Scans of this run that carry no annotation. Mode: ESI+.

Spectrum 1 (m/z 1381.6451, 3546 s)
m/z & RelativeIntensity [%] \\
118.1477 & 18 \\
149.8296 & 18 \\
337.2970 & 19 \\
347.3934 & 21 \\
414.3472 & 20 \\
467.0020 & 20 \\
514.8083 & 20 \\
603.8229 & 23 \\
758.6696 & 16 \\
780.8620 & 20 \\
821.9664 & 17 \\
923.4860 & 20 \\
1004.9627 & 17 \\
1015.7363 & 39 \\
1148.3406 & 21 \\
1189.0088 & 19 \\
1198.2603 & 21 \\
1297.4857 & 100 \\

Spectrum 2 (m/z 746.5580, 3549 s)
m/z & RelativeIntensity [%] \\
183.8858 & 68 \\
463.2321 & 51 \\
465.2967 & 52 \\
605.5795 & 100 \\
623.6830 & 17 \\
626.8279 & 19 \\
649.5132 & 14 \\
700.6992 & 31 \\
705.3453 & 24 \\
727.6503 & 31 \\

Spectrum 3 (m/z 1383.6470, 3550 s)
m/z & RelativeIntensity [%] \\
501.3860 & 12 \\
659.6772 & 37 \\
714.8140 & 37 \\
733.5624 & 13 \\
755.3776 & 21 \\
759.5450 & 21 \\
764.6293 & 17 \\
765.7942 & 29 \\
776.5575 & 68 \\
782.3207 & 18 \\
803.8010 & 14 \\
824.7626 & 18 \\
982.6624 & 17 \\
995.6584 & 20 \\
1010.6337 & 12 \\
1016.8063 & 20 \\
1017.7466 & 66 \\
1034.0209 & 26 \\
1043.6285 & 80 \\
1058.7490 & 14 \\
1144.0131 & 40 \\
1218.0138 & 21 \\
1223.1532 & 14 \\
1225.0776 & 16 \\
1237.3333 & 11 \\
1336.1140 & 100 \\
1348.1001 & 68 \\
1366.2554 & 12 \\

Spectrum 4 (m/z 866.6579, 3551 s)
m/z & RelativeIntensity [%] \\
183.9898 & 100 \\
185.0445 & 1 \\
207.9693 & 1 \\
524.4769 & 3 \\
582.4216 & 3 \\
583.3854 & 1 \\
613.6434 & 1 \\
659.6081 & 1 \\
681.6248 & 6 \\
683.5498 & 2 \\
779.5406 & 2 \\
803.8679 & 3 \\
806.7747 & 1 \\
807.5869 & 1 \\
848.7939 & 2 \\

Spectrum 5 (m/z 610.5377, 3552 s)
m/z & RelativeIntensity [%] \\
134.0178 & 1 \\
149.0445 & 11 \\
167.0549 & 3 \\
221.0834 & 24 \\
225.0406 & 2 \\
239.0937 & 8 \\
262.2504 & 2 \\
264.2688 & 2 \\
266.9980 & 1 \\
268.9717 & 1 \\
281.0501 & 11 \\
283.2617 & 2 \\
285.0085 & 17 \\
299.0606 & 15 \\
344.9723 & 2 \\
355.0686 & 100 \\
371.1021 & 1 \\
373.0788 & 1 \\
400.9838 & 8 \\
415.0349 & 9 \\
418.9951 & 6 \\
489.0562 & 3 \\

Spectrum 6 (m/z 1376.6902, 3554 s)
m/z & RelativeIntensity [%] \\
431.1455 & 16 \\
724.7354 & 21 \\
741.4243 & 33 \\
752.6808 & 17 \\
754.6262 & 39 \\
844.7506 & 26 \\
916.9294 & 15 \\
963.9868 & 30 \\
991.6252 & 19 \\
1019.9680 & 15 \\
1080.8868 & 16 \\
1081.7346 & 28 \\
1108.8545 & 17 \\
1125.0581 & 18 \\
1130.1246 & 21 \\
1144.9445 & 18 \\
1187.4121 & 16 \\
1223.9056 & 17 \\
1235.1051 & 17 \\
1317.9176 & 31 \\
1319.2198 & 26 \\
1320.2295 & 16 \\
1320.9154 & 16 \\
1333.0189 & 100 \\
1341.4746 & 25 \\
1345.0977 & 22 \\
1358.0508 & 27 \\
1358.9752 & 26 \\

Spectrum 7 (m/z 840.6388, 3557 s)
m/z & RelativeIntensity [%] \\
184.0070 & 100 \\
207.9714 & 4 \\
556.4374 & 3 \\
633.6570 & 10 \\
655.7391 & 26 \\
657.7318 & 2 \\
660.8488 & 2 \\
742.7614 & 5 \\
753.6945 & 6 \\
781.5527 & 2 \\
782.8370 & 2 \\
822.6851 & 2 \\

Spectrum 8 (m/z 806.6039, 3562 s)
m/z & RelativeIntensity [%] \\
184.1744 & 1 \\
390.4689 & 4 \\
391.4548 & 4 \\
417.4431 & 2 \\
497.3509 & 100 \\
498.4315 & 3 \\
523.4675 & 3 \\
525.3917 & 1 \\
551.4012 & 36 \\
552.0171 & 1 \\
579.4637 & 2 \\
666.6765 & 2 \\
789.5835 & 4 \\

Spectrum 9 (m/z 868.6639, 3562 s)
m/z & RelativeIntensity [%] \\
183.9896 & 100 \\
184.9684 & 25 \\
186.0539 & 7 \\
207.9836 & 6 \\
465.4626 & 1 \\
507.5649 & 1 \\
525.5955 & 2 \\
526.4840 & 4 \\
549.7677 & 2 \\
583.3542 & 2 \\
584.2863 & 7 \\
602.5322 & 2 \\
612.3536 & 2 \\
661.6591 & 10 \\
683.0642 & 2 \\
683.6868 & 8 \\
685.6741 & 2 \\
701.8129 & 1 \\
733.8033 & 1 \\
770.6276 & 8 \\
781.6360 & 6 \\
783.8694 & 2 \\
805.6957 & 7 \\
809.3473 & 5 \\
810.5933 & 6 \\
823.8967 & 2 \\
825.6974 & 2 \\
851.6234 & 2 \\

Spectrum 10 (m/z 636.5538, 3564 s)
m/z & RelativeIntensity [%] \\
263.2493 & 1 \\
278.2533 & 1 \\
313.3544 & 2 \\
337.2669 & 31 \\
339.2931 & 32 \\
363.2711 & 1 \\
451.3995 & 2 \\
578.7181 & 1 \\
581.2786 & 2 \\
590.7484 & 1 \\
591.6146 & 2 \\
600.9128 & 3 \\
601.5441 & 87 \\
602.4047 & 3 \\
618.5669 & 13 \\
619.5619 & 100 \\
620.6552 & 2 \\
628.4716 & 1 \\

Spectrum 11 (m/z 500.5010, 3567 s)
m/z & RelativeIntensity [%] \\
127.1693 & 53 \\
256.2480 & 43 \\
346.3455 & 50 \\
443.2824 & 39 \\
444.5307 & 47 \\
465.4294 & 29 \\
482.4140 & 100 \\

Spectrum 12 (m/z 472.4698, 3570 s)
m/z & RelativeIntensity [%] \\
109.0576 & 13 \\
188.1263 & 14 \\
197.2155 & 32 \\
246.0789 & 13 \\
267.1718 & 9 \\
272.2884 & 38 \\
274.1585 & 19 \\
284.2397 & 26 \\
313.2133 & 26 \\
324.2780 & 23 \\
325.2848 & 20 \\
326.0448 & 41 \\
328.0887 & 31 \\
340.1274 & 22 \\
341.2479 & 23 \\
382.2262 & 30 \\
385.2185 & 42 \\
387.8320 & 44 \\
409.1367 & 40 \\
413.2458 & 43 \\
416.2244 & 56 \\
417.3577 & 86 \\
418.0221 & 30 \\
427.3923 & 43 \\
442.4177 & 11 \\
454.3961 & 100 \\
455.5378 & 30 \\
456.3018 & 16 \\

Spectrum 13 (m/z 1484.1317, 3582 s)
m/z & RelativeIntensity [%] \\
389.3164 & 13 \\
392.3385 & 36 \\
436.2906 & 4 \\
530.2025 & 3 \\
534.3954 & 2 \\
563.6721 & 7 \\
639.6975 & 12 \\
704.0167 & 3 \\
704.7514 & 15 \\
748.8446 & 3 \\
749.7168 & 4 \\
770.5806 & 3 \\
780.5313 & 100 \\
781.5277 & 2 \\
857.5449 & 2 \\
872.6077 & 3 \\
954.9598 & 16 \\
955.9646 & 2 \\
1003.9912 & 2 \\
1030.8762 & 12 \\
1157.8204 & 2 \\
1186.9612 & 2 \\
1189.1029 & 2 \\
1248.1987 & 2 \\
1343.2451 & 2 \\
1425.3578 & 5 \\
1465.4164 & 2 \\
1466.1914 & 6 \\

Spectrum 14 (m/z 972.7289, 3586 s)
m/z & RelativeIntensity [%] \\
317.1786 & 13 \\
318.8932 & 7 \\
338.1929 & 14 \\
343.3486 & 15 \\
346.2102 & 23 \\
351.2331 & 18 \\
366.0300 & 10 \\
461.4544 & 17 \\
588.3401 & 9 \\
635.2957 & 6 \\
651.5441 & 20 \\
697.6055 & 18 \\
727.4943 & 14 \\
743.6581 & 9 \\
789.6665 & 56 \\
793.5780 & 25 \\
796.5333 & 17 \\
850.0433 & 19 \\
862.9904 & 6 \\
865.9099 & 7 \\
882.8224 & 6 \\
889.6284 & 14 \\
898.2235 & 12 \\
910.4879 & 26 \\
912.8885 & 17 \\
916.6920 & 43 \\
928.3467 & 19 \\
954.8152 & 100 \\

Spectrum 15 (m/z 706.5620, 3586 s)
m/z & RelativeIntensity [%] \\
95.0854 & 2 \\
109.1010 & 2 \\
184.0726 & 38 \\
205.8343 & 1 \\
239.2371 & 2 \\
240.2400 & 1 \\
257.2459 & 3 \\
258.2496 & 3 \\
294.3128 & 2 \\
295.3181 & 3 \\
296.3231 & 1 \\
300.7077 & 1 \\
313.2726 & 66 \\
314.2759 & 100 \\
315.2788 & 54 \\
341.3038 & 2 \\
342.3091 & 3 \\
343.3047 & 3 \\
392.2924 & 9 \\
393.2943 & 17 \\
394.2970 & 10 \\
597.5103 & 1 \\
661.4268 & 1 \\
688.5520 & 3 \\
706.5626 & 7 \\

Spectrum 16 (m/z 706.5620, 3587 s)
m/z & RelativeIntensity [%] \\
184.1021 & 3 \\
313.3790 & 13 \\
314.2816 & 20 \\
315.3358 & 9 \\
343.3555 & 1 \\
364.3184 & 2 \\
365.3681 & 4 \\
366.3228 & 3 \\
392.2937 & 65 \\
393.3170 & 100 \\
394.2990 & 69 \\
565.5923 & 1 \\
633.5779 & 1 \\
634.7484 & 2 \\
687.6545 & 7 \\
688.6141 & 35 \\
689.5284 & 1 \\

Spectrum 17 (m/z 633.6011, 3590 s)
m/z & RelativeIntensity [%] \\
137.1751 & 4 \\
165.0363 & 5 \\
251.2046 & 3 \\
265.2925 & 32 \\
267.3000 & 15 \\
269.1903 & 3 \\
275.2928 & 14 \\
280.1917 & 8 \\
293.2536 & 50 \\
295.2643 & 9 \\
341.3234 & 5 \\
349.3732 & 16 \\
350.3372 & 3 \\
351.4237 & 5 \\
371.4173 & 6 \\
535.2015 & 3 \\
541.5859 & 4 \\
558.7890 & 3 \\
559.7083 & 21 \\
561.6118 & 4 \\
570.4667 & 2 \\
575.6160 & 44 \\
577.4208 & 3 \\
588.4956 & 6 \\
597.4756 & 6 \\
603.6536 & 30 \\
615.7364 & 100 \\
616.5900 & 12 \\

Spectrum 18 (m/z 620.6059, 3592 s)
m/z & RelativeIntensity [%] \\
247.1736 & 1 \\
265.3203 & 1 \\
289.2885 & 3 \\
290.2317 & 3 \\
313.3294 & 6 \\
314.2834 & 7 \\
354.2432 & 1 \\
363.2154 & 2 \\
364.3377 & 3 \\
433.2332 & 1 \\
546.6343 & 1 \\
575.5910 & 100 \\
576.6022 & 4 \\
602.5704 & 34 \\
603.6490 & 2 \\

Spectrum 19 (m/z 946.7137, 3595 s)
m/z & RelativeIntensity [%] \\
223.2506 & 4 \\
296.2845 & 3 \\
312.2213 & 20 \\
313.1355 & 3 \\
332.0403 & 3 \\
435.2064 & 3 \\
445.4901 & 3 \\
562.3774 & 4 \\
586.9496 & 2 \\
604.7544 & 46 \\
622.7473 & 9 \\
651.5762 & 6 \\
678.6779 & 7 \\
680.6219 & 3 \\
759.6763 & 2 \\
761.6195 & 16 \\
784.5072 & 6 \\
843.8877 & 3 \\
868.5247 & 2 \\
883.9170 & 5 \\
886.1160 & 2 \\
892.9315 & 3 \\
901.6985 & 3 \\
910.9321 & 13 \\
928.7391 & 100 \\
930.3274 & 3 \\
931.8000 & 2 \\
946.7159 & 37 \\

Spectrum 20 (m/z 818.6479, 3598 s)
m/z & RelativeIntensity [%] \\
183.9703 & 100 \\
184.9605 & 27 \\
185.9875 & 10 \\
633.7295 & 5 \\
677.6552 & 3 \\
775.6127 & 7 \\

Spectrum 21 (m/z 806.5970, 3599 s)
m/z & RelativeIntensity [%] \\
184.0376 & 25 \\
220.9407 & 3 \\
291.2968 & 3 \\
323.2766 & 4 \\
385.2559 & 8 \\
386.3422 & 31 \\
387.4681 & 17 \\
389.3845 & 17 \\
390.2921 & 4 \\
392.3360 & 44 \\
393.2488 & 5 \\
415.3669 & 30 \\
418.3517 & 61 \\
420.3896 & 52 \\
421.3613 & 100 \\
422.3601 & 60 \\
626.9065 & 2 \\
664.7303 & 4 \\
683.6149 & 4 \\
706.6725 & 3 \\
747.3264 & 3 \\
751.6049 & 5 \\
762.7372 & 6 \\
763.5812 & 16 \\
774.3710 & 3 \\
786.8101 & 4 \\
788.6683 & 58 \\
789.7324 & 7 \\

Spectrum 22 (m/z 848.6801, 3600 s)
m/z & RelativeIntensity [%] \\
101.1015 & 3 \\
124.9999 & 4 \\
133.9962 & 3 \\
135.0918 & 3 \\
167.9790 & 8 \\
184.0727 & 100 \\
187.2111 & 3 \\
193.8437 & 3 \\
306.9500 & 3 \\
342.0262 & 3 \\
373.2054 & 4 \\
382.1719 & 3 \\
383.7033 & 3 \\
430.1823 & 3 \\
459.4489 & 3 \\
765.2701 & 3 \\
801.3870 & 4 \\
805.5184 & 4 \\
829.2172 & 4 \\

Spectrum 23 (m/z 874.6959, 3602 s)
m/z & RelativeIntensity [%] \\
184.0500 & 4 \\
367.2881 & 4 \\
446.3687 & 3 \\
521.5848 & 5 \\
532.2587 & 4 \\
534.6231 & 5 \\
561.8651 & 4 \\
563.9775 & 6 \\
607.6595 & 7 \\
608.4113 & 8 \\
614.7178 & 5 \\
689.7762 & 100 \\
707.4586 & 4 \\
733.6526 & 13 \\
764.3080 & 5 \\
769.5242 & 5 \\
774.9592 & 7 \\
787.4885 & 10 \\
788.5255 & 5 \\
812.7966 & 3 \\
814.5793 & 41 \\
815.7747 & 25 \\
816.7771 & 19 \\
822.0032 & 4 \\
838.7186 & 14 \\
842.8007 & 10 \\
856.7980 & 26 \\
857.7581 & 10 \\

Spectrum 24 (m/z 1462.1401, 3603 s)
m/z & RelativeIntensity [%] \\
294.3021 & 2 \\
339.3397 & 12 \\
340.3541 & 4 \\
341.3187 & 3 \\
364.3338 & 6 \\
365.3093 & 6 \\
390.3698 & 4 \\
392.2971 & 39 \\
393.2807 & 20 \\
394.2994 & 4 \\
462.3762 & 3 \\
565.7075 & 3 \\
589.7662 & 9 \\
590.5958 & 21 \\
591.6829 & 10 \\
706.6661 & 3 \\
712.7633 & 4 \\
713.5789 & 3 \\
714.7612 & 4 \\
730.6432 & 71 \\
731.6145 & 100 \\
732.6061 & 55 \\
954.0270 & 7 \\
954.9169 & 4 \\
981.0420 & 9 \\
981.9255 & 19 \\
982.8602 & 26 \\
1321.3314 & 3 \\

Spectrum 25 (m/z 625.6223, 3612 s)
m/z & RelativeIntensity [%] \\
141.1169 & 7 \\
143.0492 & 6 \\
177.2208 & 9 \\
243.0864 & 8 \\
297.1804 & 5 \\
302.1719 & 7 \\
339.3103 & 73 \\
341.3479 & 28 \\
355.0640 & 22 \\
356.0467 & 12 \\
367.3884 & 9 \\
369.3310 & 28 \\
370.1017 & 42 \\
393.3524 & 13 \\
437.3662 & 10 \\
442.2021 & 7 \\
463.7108 & 5 \\
466.5255 & 4 \\
481.3176 & 5 \\
562.2731 & 5 \\
567.4801 & 100 \\
569.4736 & 11 \\
571.6316 & 13 \\
577.7228 & 8 \\
580.7098 & 5 \\
589.4503 & 14 \\
607.6074 & 63 \\
618.4329 & 6 \\

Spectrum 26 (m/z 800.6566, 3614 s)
m/z & RelativeIntensity [%] \\
183.9443 & 29 \\
260.3101 & 39 \\
564.3873 & 34 \\
625.5992 & 46 \\
635.4694 & 12 \\
744.4818 & 28 \\
782.7633 & 100 \\

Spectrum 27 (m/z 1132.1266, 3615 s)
m/z & RelativeIntensity [%] \\
397.4386 & 27 \\
423.4272 & 22 \\
483.2910 & 23 \\
495.1509 & 24 \\
497.5119 & 100 \\
498.2946 & 50 \\
499.4366 & 68 \\
515.4644 & 21 \\
521.1663 & 20 \\
525.3498 & 24 \\
530.6033 & 26 \\
542.4523 & 21 \\
593.4694 & 29 \\
727.7894 & 19 \\
741.7781 & 48 \\
768.9523 & 24 \\
785.4117 & 18 \\
857.9918 & 21 \\
865.6805 & 34 \\
882.7885 & 32 \\
969.7087 & 29 \\
973.1115 & 37 \\
988.1654 & 29 \\
990.7267 & 24 \\
1069.1461 & 38 \\
1071.9973 & 42 \\
1106.5519 & 36 \\
1113.9095 & 33 \\

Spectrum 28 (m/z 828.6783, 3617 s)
m/z & RelativeIntensity [%] \\
184.0480 & 15 \\
414.2297 & 1 \\
415.4429 & 1 \\
490.5305 & 2 \\
590.2944 & 1 \\
618.6948 & 1 \\
643.8043 & 3 \\
647.7498 & 2 \\
648.5416 & 5 \\
659.0390 & 2 \\
665.6364 & 2 \\
666.6564 & 4 \\
673.5034 & 1 \\
685.7732 & 8 \\
686.6456 & 5 \\
687.7261 & 28 \\
705.6381 & 4 \\
713.5040 & 1 \\
738.7731 & 1 \\
752.6405 & 2 \\
765.7256 & 1 \\
769.6515 & 13 \\
770.8558 & 1 \\
772.5142 & 1 \\
785.6266 & 40 \\
798.6963 & 1 \\
810.7135 & 100 \\
811.6344 & 2 \\

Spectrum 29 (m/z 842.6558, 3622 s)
m/z & RelativeIntensity [%] \\
184.0185 & 100 \\
504.3892 & 2 \\
561.7690 & 1 \\
578.4217 & 5 \\
749.4075 & 1 \\
787.5448 & 11 \\
799.5713 & 1 \\

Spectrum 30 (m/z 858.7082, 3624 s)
m/z & RelativeIntensity [%] \\
166.0651 & 7 \\
180.0454 & 8 \\
184.0701 & 9 \\
207.9973 & 19 \\
252.2668 & 20 \\
264.2674 & 100 \\
282.2791 & 9 \\
356.3522 & 7 \\
447.2165 & 6 \\
514.4900 & 6 \\
590.5911 & 13 \\
602.5833 & 36 \\
603.5582 & 11 \\
604.5966 & 9 \\
620.5953 & 11 \\
627.7769 & 6 \\
673.5142 & 8 \\

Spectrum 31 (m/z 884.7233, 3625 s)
m/z & RelativeIntensity [%] \\
184.0747 & 5 \\
189.9821 & 4 \\
216.7840 & 4 \\
223.9904 & 4 \\
224.8363 & 4 \\
252.2677 & 9 \\
264.2676 & 100 \\
282.2786 & 13 \\
328.7769 & 4 \\
333.8876 & 5 \\
364.3277 & 4 \\
434.8323 & 4 \\
436.9383 & 5 \\
605.0270 & 4 \\
616.6087 & 9 \\
628.6013 & 28 \\
630.6098 & 7 \\
646.6082 & 15 \\

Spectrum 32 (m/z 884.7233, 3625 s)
m/z & RelativeIntensity [%] \\
628.5491 & 1 \\
646.7090 & 12 \\
664.6714 & 2 \\
808.6650 & 100 \\
821.7836 & 2 \\
826.5941 & 10 \\
848.8461 & 1 \\

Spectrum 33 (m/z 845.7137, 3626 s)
m/z & RelativeIntensity [%] \\
104.1070 & 1 \\
124.9997 & 3 \\
184.0728 & 100 \\
185.0765 & 30 \\
186.0773 & 19 \\
187.0805 & 2 \\

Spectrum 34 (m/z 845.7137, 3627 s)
m/z & RelativeIntensity [%] \\
183.9543 & 100 \\
185.0518 & 38 \\
186.0047 & 34 \\
395.3217 & 11 \\
467.2099 & 5 \\
493.4834 & 9 \\
506.1758 & 7 \\
507.5526 & 7 \\
562.5444 & 8 \\
689.3456 & 7 \\
721.4779 & 25 \\
726.7125 & 5 \\
750.9677 & 5 \\
756.5645 & 20 \\
782.5883 & 6 \\
789.4049 & 9 \\
827.9346 & 10 \\
828.7579 & 17 \\

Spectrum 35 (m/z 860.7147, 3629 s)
m/z & RelativeIntensity [%] \\
184.0424 & 2 \\
502.4823 & 2 \\
522.4607 & 4 \\
578.3004 & 3 \\
595.4113 & 1 \\
620.5936 & 4 \\
621.5774 & 5 \\
622.8988 & 4 \\
638.7599 & 4 \\
651.6141 & 2 \\
675.5977 & 6 \\
693.5276 & 5 \\
699.4628 & 4 \\
737.5192 & 4 \\
773.6630 & 3 \\
782.9716 & 6 \\
783.8866 & 13 \\
784.7977 & 48 \\
801.1058 & 3 \\
801.8109 & 6 \\
802.9089 & 4 \\
815.5870 & 7 \\
822.8411 & 6 \\
823.7244 & 3 \\
824.7225 & 3 \\
825.7159 & 4 \\
842.7206 & 2 \\
860.7213 & 100 \\

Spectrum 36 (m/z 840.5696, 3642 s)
m/z & RelativeIntensity [%] \\
183.9662 & 2 \\
207.9634 & 2 \\
341.3755 & 3 \\
454.2182 & 1 \\
500.2990 & 2 \\
633.7005 & 9 \\
655.6918 & 14 \\
656.8728 & 13 \\
657.6613 & 13 \\
695.9478 & 1 \\
742.7966 & 7 \\
753.7021 & 10 \\
769.8035 & 4 \\
779.6661 & 6 \\
780.7115 & 30 \\
781.6143 & 100 \\
782.2152 & 5 \\
784.7350 & 10 \\
815.1447 & 1 \\
821.6565 & 2 \\
822.7324 & 3 \\
823.9449 & 1 \\

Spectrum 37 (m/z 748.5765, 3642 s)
m/z & RelativeIntensity [%] \\
183.9971 & 6 \\
364.2607 & 6 \\
385.2707 & 3 \\
606.9628 & 4 \\
607.6232 & 100 \\
608.4602 & 3 \\
649.5377 & 1 \\
730.6259 & 1 \\

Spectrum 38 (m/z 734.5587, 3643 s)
m/z & RelativeIntensity [%] \\
184.1072 & 100 \\
185.0425 & 13 \\
315.2208 & 2 \\
340.0848 & 4 \\
357.0549 & 18 \\
369.3618 & 3 \\
451.2832 & 3 \\
467.1836 & 6 \\
478.5713 & 2 \\
479.4967 & 3 \\
480.1833 & 2 \\
496.3973 & 7 \\
497.4918 & 3 \\
507.8244 & 2 \\
579.5016 & 4 \\
591.8690 & 4 \\
593.3843 & 3 \\
611.6586 & 2 \\
615.7164 & 2 \\
637.6919 & 7 \\
642.7463 & 2 \\
676.6289 & 2 \\
691.3597 & 2 \\
698.6982 & 4 \\
699.4865 & 4 \\
715.8005 & 3 \\
716.6672 & 2 \\
717.6339 & 2 \\

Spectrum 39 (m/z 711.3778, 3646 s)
m/z & RelativeIntensity [%] \\
264.3275 & 81 \\
289.9425 & 16 \\
294.2924 & 67 \\
388.2164 & 23 \\
400.1310 & 14 \\
530.6796 & 100 \\
531.3733 & 11 \\
532.5064 & 57 \\
533.9207 & 11 \\
548.6631 & 54 \\
549.7533 & 20 \\
565.5782 & 63 \\
579.0026 & 28 \\
588.2238 & 24 \\
612.6318 & 41 \\
613.6393 & 23 \\
616.6749 & 24 \\
628.8577 & 23 \\
631.9419 & 35 \\
648.6851 & 19 \\
657.4862 & 17 \\
667.4033 & 12 \\
668.2574 & 27 \\
675.7483 & 13 \\
676.4366 & 15 \\
692.5493 & 21 \\
693.6538 & 57 \\
694.4071 & 20 \\

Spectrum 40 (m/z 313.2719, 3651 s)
m/z & RelativeIntensity [%] \\
67.0956 & 2 \\
81.0759 & 15 \\
83.1033 & 12 \\
95.0819 & 21 \\
109.1264 & 21 \\
111.0497 & 6 \\
123.1027 & 19 \\
125.1140 & 7 \\
137.0881 & 14 \\
139.1646 & 5 \\
151.1711 & 6 \\
163.1928 & 1 \\
165.0808 & 5 \\
187.2293 & 1 \\
201.1138 & 1 \\
221.2214 & 7 \\
239.2073 & 88 \\
257.2277 & 100 \\
295.2465 & 3 \\
313.2698 & 89 \\

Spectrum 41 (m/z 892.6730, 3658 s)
m/z & RelativeIntensity [%] \\
184.0497 & 100 \\
184.8176 & 2 \\
437.4128 & 2 \\
451.4951 & 1 \\
465.7324 & 1 \\
504.4337 & 1 \\
526.3505 & 4 \\
535.5172 & 1 \\
606.4711 & 5 \\
707.6039 & 7 \\
708.4783 & 1 \\
709.7069 & 1 \\
712.5823 & 1 \\
793.9810 & 1 \\
810.5704 & 2 \\
829.8032 & 1 \\
832.6869 & 7 \\
833.6979 & 10 \\
854.7531 & 2 \\
856.9369 & 2 \\
873.9111 & 2 \\
874.6735 & 2 \\
875.8027 & 3 \\

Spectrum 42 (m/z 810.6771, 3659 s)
m/z & RelativeIntensity [%] \\
184.0730 & 100 \\
185.0780 & 11 \\
186.7800 & 5 \\
211.2344 & 6 \\
262.2527 & 14 \\
263.2555 & 16 \\
265.2715 & 7 \\
269.9728 & 6 \\
273.6944 & 6 \\
352.6555 & 6 \\
424.1735 & 6 \\
480.2645 & 6 \\
484.1437 & 5 \\
532.4788 & 6 \\
562.4573 & 7 \\
671.3480 & 7 \\
678.9597 & 6 \\

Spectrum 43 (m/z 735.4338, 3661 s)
m/z & RelativeIntensity [%] \\
168.0342 & 2 \\
184.0231 & 26 \\
185.0861 & 5 \\
321.9868 & 26 \\
323.0727 & 10 \\
361.3987 & 13 \\
362.3942 & 30 \\
371.1333 & 2 \\
379.4114 & 43 \\
380.3932 & 100 \\
381.2487 & 2 \\
397.4545 & 1 \\
551.6555 & 1 \\
594.7579 & 2 \\
595.6874 & 1 \\
676.7317 & 1 \\
691.6154 & 7 \\
701.6064 & 1 \\
716.9944 & 2 \\
717.7207 & 6 \\
718.6141 & 21 \\
719.4241 & 40 \\

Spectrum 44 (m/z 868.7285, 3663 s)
m/z & RelativeIntensity [%] \\
183.9787 & 12 \\
502.4682 & 1 \\
612.7383 & 2 \\
615.6874 & 1 \\
630.6544 & 13 \\
648.6426 & 10 \\
683.6420 & 2 \\
792.7993 & 100 \\
793.6862 & 2 \\
805.8428 & 2 \\
810.6744 & 60 \\
833.7535 & 1 \\
850.7285 & 2 \\

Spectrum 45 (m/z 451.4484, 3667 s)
m/z & RelativeIntensity [%] \\
139.1460 & 1 \\
153.0788 & 1 \\
163.1388 & 2 \\
191.0966 & 1 \\
199.1720 & 1 \\
205.2398 & 1 \\
209.1623 & 1 \\
213.1621 & 1 \\
223.1250 & 1 \\
237.1621 & 1 \\
293.2574 & 1 \\
307.3577 & 1 \\
359.3752 & 5 \\
361.3649 & 3 \\
377.4087 & 16 \\
379.4115 & 3 \\
397.3998 & 100 \\
398.0587 & 2 \\

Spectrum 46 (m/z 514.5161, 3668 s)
m/z & RelativeIntensity [%] \\
153.1066 & 29 \\
186.0353 & 27 \\
205.2342 & 23 \\
217.1424 & 38 \\
250.9680 & 25 \\
313.2519 & 22 \\
345.4258 & 52 \\
390.4761 & 10 \\
406.4629 & 86 \\
478.6774 & 100 \\
496.1969 & 25 \\

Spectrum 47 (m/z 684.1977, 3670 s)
m/z & RelativeIntensity [%] \\
147.0654 & 1 \\
149.0446 & 30 \\
167.0550 & 8 \\
207.0315 & 2 \\
209.0111 & 2 \\
221.0838 & 39 \\
223.0630 & 7 \\
225.0424 & 32 \\
227.0215 & 2 \\
239.0943 & 19 \\
266.9982 & 2 \\
268.9778 & 1 \\
281.0506 & 12 \\
285.0090 & 22 \\
295.1020 & 3 \\
299.0610 & 17 \\
324.9859 & 2 \\
341.0170 & 59 \\
342.9963 & 2 \\
344.9761 & 1 \\
355.0693 & 60 \\
359.0276 & 100 \\
400.9838 & 11 \\
415.0352 & 3 \\
418.9944 & 8 \\
429.0880 & 37 \\
475.0024 & 6 \\
489.0547 & 2 \\

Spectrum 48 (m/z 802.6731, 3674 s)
m/z & RelativeIntensity [%] \\
184.0885 & 4 \\
338.1800 & 2 \\
392.3498 & 3 \\
434.4064 & 1 \\
437.2914 & 4 \\
466.4654 & 3 \\
474.3668 & 1 \\
506.5072 & 2 \\
532.5322 & 3 \\
633.6678 & 3 \\
639.5479 & 2 \\
640.7010 & 100 \\
659.8789 & 4 \\
660.8002 & 2 \\
661.7687 & 26 \\
679.6987 & 6 \\
704.7769 & 3 \\
756.8585 & 2 \\
759.6517 & 16 \\
766.9376 & 1 \\
784.7557 & 3 \\

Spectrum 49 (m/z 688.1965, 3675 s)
m/z & RelativeIntensity [%] \\
149.0444 & 52 \\
151.0411 & 26 \\
167.0552 & 13 \\
221.0836 & 35 \\
222.0839 & 15 \\
223.0799 & 27 \\
225.0427 & 28 \\
226.0426 & 15 \\
227.0385 & 23 \\
239.0940 & 14 \\
285.0085 & 15 \\
286.0087 & 12 \\
287.0057 & 27 \\
301.0582 & 16 \\
341.0167 & 14 \\
342.0168 & 21 \\
343.0141 & 56 \\
344.0148 & 26 \\
345.0125 & 20 \\
355.0695 & 17 \\
356.0701 & 16 \\
357.0665 & 42 \\
358.0674 & 15 \\
359.0294 & 33 \\
360.0277 & 30 \\
361.0247 & 100 \\
362.0253 & 39 \\
363.0223 & 32 \\

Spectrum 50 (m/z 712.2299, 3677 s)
m/z & RelativeIntensity [%] \\
265.2757 & 24 \\
267.1860 & 38 \\
295.3137 & 48 \\
314.1979 & 100 \\
374.6728 & 57 \\
441.2626 & 47 \\
649.7949 & 26 \\
651.4792 & 31 \\
695.7777 & 87 \\
696.6880 & 43 \\

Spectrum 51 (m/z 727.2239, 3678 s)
m/z & RelativeIntensity [%] \\
264.3096 & 23 \\
266.3044 & 17 \\
294.2745 & 90 \\
354.3510 & 100 \\
475.3105 & 16 \\
535.5530 & 22 \\
546.6876 & 23 \\
547.4794 & 43 \\
628.4789 & 55 \\
629.8236 & 82 \\
708.6393 & 36 \\
709.6365 & 21 \\

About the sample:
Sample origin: Mus musculus
MS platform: LTQ Orbitrap Velos
This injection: method: LC-MS/MS lipidomics, positive mode, C18 150 mm; extract: MPLEx chloroform/methanol, lipid phase; material: brain cortex; strain: C57BL/6J; treatment: wild-type West Nile virus; time: 6 days
Project: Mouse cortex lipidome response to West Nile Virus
